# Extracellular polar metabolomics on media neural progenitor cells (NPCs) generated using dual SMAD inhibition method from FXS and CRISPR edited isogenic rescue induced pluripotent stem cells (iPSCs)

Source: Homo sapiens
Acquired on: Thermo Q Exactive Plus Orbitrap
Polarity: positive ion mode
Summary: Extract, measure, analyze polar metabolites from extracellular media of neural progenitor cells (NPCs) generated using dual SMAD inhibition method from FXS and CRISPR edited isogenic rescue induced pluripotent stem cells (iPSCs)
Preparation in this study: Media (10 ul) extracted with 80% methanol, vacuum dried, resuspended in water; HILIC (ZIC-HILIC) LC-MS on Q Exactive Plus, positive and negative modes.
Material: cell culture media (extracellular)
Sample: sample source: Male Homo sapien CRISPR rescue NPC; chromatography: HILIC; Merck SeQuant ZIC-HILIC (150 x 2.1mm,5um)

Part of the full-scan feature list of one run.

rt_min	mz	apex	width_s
10.43	175.144	1.3e5	53
10.43	258.916	5.2e4	17
10.43	152.082	4.5e4	26
10.43	116.127	4.2e4	19
10.43	225.144	4.0e4	12
10.43	114.105	3.4e4	16
10.46	239.106	4.5e5	14
10.46	277.062	1.3e5	14
10.46	105.099	9.8e4	36
10.46	137.984	7.1e4	53
10.46	182.092	6.5e4	143
10.46	147.168	4.6e4	14
10.46	150.091	4.1e4	16
10.48	134.118	2.0e5	23
10.48	218.129	6.5e4	49
10.48	116.118	4.2e4	14
10.51	127.087	5.1e5	50
10.51	118.090	1.1e5	71
10.51	268.186	9.1e4	32
10.51	268.118	5.6e4	20
10.53	175.086	9.6e4	36
10.53	210.124	6.5e4	95
10.53	174.160	5.6e4	49
10.53	192.138	5.2e4	147
10.53	71.069	5.1e4	14
10.53	278.247	4.5e4	20
10.53	172.112	4.0e4	16
10.53	198.001	3.8e4	10
10.55	126.103	5.1e5	36
10.55	141.051	3.9e5	142
10.55	122.060	4.0e4	16
10.55	195.076	3.3e4	12
10.55	206.129	3.3e4	12
10.58	162.112	3.5e5	87
10.58	188.176	2.7e5	40
10.58	204.123	8.3e4	100
10.58	187.144	7.8e4	108
10.58	238.176	5.6e4	12
10.58	140.021	5.1e4	16
10.58	97.029	4.0e4	13
